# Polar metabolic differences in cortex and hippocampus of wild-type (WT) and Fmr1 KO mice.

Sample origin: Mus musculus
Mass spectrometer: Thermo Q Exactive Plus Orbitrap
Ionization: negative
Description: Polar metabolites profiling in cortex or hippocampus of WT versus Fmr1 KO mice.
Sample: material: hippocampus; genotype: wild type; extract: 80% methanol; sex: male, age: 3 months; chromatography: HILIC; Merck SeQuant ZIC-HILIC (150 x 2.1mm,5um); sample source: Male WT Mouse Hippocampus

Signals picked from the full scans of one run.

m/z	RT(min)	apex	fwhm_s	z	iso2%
288.053	9.18	3.1e4	10	-	-
548.087	9.19	3.5e4	11	1	-
90.008	9.21	1.2e5	47	-	-
302.028	9.21	9.0e4	7	-	-
400.971	9.21	7.5e4	10	-	-
120.055	9.21	5.6e4	6	-	-
110.035	9.21	4.4e4	14	-	-
174.023	9.21	4.3e4	6	-	-
245.033	9.21	3.3e4	13	-	-
122.032	9.21	3.1e4	10	-	-
448.043	9.21	5.4e4	24	-	-
140.010	9.23	2.3e5	6	-	-
647.065	9.23	2.0e5	13	-	-
169.993	9.23	7.3e4	26	-	-
481.060	9.23	4.9e4	11	-	-
201.016	9.23	4.7e4	12	-	-
478.984	9.23	4.4e4	16	-	-
110.984	9.23	4.0e4	12	-	-
91.039	9.23	4.0e4	37	-	-
324.011	9.23	3.4e4	11	-	-
547.084	9.23	1.9e5	12	-	-
401.006	9.23	1.6e5	16	1	-
429.058	9.23	1.2e5	21	1	-
230.022	9.23	1.1e5	19	-	-
230.114	9.23	8.1e4	15	-	-
533.068	9.23	4.7e4	15	1	-
382.550	9.23	4.5e4	27	-	-
273.051	9.23	4.4e4	19	-	-
428.056	9.23	3.8e4	11	-	-
274.104	9.25	3.0e5	19	1	-
344.039	9.25	2.9e5	18	-	-
552.994	9.25	1.4e5	11	1	6
280.023	9.25	5.5e4	19	-	-
261.038	9.25	5.3e4	16	-	-
499.061	9.25	5.1e4	20	-	-
124.039	9.25	4.2e4	20	-	-
246.968	9.26	3.0e5	16	-	-
380.945	9.26	9.2e4	13	-	-
531.050	9.26	6.8e4	14	-	-
618.085	9.26	3.7e4	17	-	-
478.049	9.26	3.6e4	10	-	-
511.037	9.26	3.3e4	12	-	-
494.047	9.26	3.1e4	23	-	-
398.955	9.28	1.8e5	13	1	17
103.039	9.28	1.6e5	10	-	-
460.086	9.28	1.4e5	16	-	-
90.970	9.28	1.0e5	27	-	-
628.057	9.28	9.6e4	16	-	-
74.992	9.28	8.1e4	30	-	-
111.019	9.28	7.7e4	24	-	-
382.995	9.28	4.1e4	19	-	-
147.035	9.28	3.4e4	6	-	-
324.945	9.28	1.5e5	15	-	-
251.003	9.28	7.2e4	12	-	-
648.068	9.28	4.8e4	14	1	-
466.982	9.28	4.4e4	11	-	-
402.991	9.28	3.6e4	12	-	-
341.109	9.28	3.4e4	20	-	-
303.053	9.28	3.2e4	11	-	-
511.107	9.28	3.1e4	17	-	-
228.957	9.30	1.5e5	16	-	-
280.104	9.30	1.4e5	17	1	-
461.047	9.30	5.9e4	11	-	-
295.031	9.30	5.5e4	7	-	-
153.091	9.30	4.2e4	30	-	-
131.070	9.30	3.2e4	17	-	-
123.901	9.30	3.1e4	10	-	-
345.023	9.31	1.3e5	19	1	-
328.981	9.31	6.8e4	10	-	-
402.923	9.31	3.8e4	14	-	-
621.085	9.31	3.7e4	13	-	-
476.075	9.33	2.5e5	20	-	-
185.154	9.33	7.2e4	57	-	-
164.071	9.33	4.2e4	20	-	-
113.023	9.33	4.2e4	14	-	-
917.479	9.33	3.8e4	16	2	-
295.020	9.33	3.4e4	13	-	-
149.060	9.33	3.2e4	9	-	-
303.536	9.33	3.2e4	14	-	-
515.056	9.33	4.5e4	20	-	-
99.007	9.35	3.2e5	22	-	-
103.039	9.35	1.6e5	10	-	-
172.957	9.35	1.0e5	25	-	-
145.086	9.35	5.0e4	36	-	-
203.067	9.35	4.7e4	17	-	-
110.999	9.35	4.2e4	23	-	-
345.011	9.35	4.2e4	13	-	-
671.076	9.36	4.9e4	10	1	-
477.078	9.36	3.7e4	21	-	-
107.035	9.37	2.1e5	7	-	-
233.077	9.37	1.2e5	12	-	-
132.056	9.37	1.1e5	9	-	-
177.039	9.37	6.7e4	12	-	-
242.078	9.37	6.1e4	17	-	-
117.014	9.37	5.9e4	13	-	-
331.992	9.37	5.4e4	9	-	-
108.019	9.37	5.3e4	27	-	-
171.040	9.37	5.0e4	20	-	-
310.010	9.37	4.3e4	10	-	-
100.039	9.37	4.2e4	19	-	-
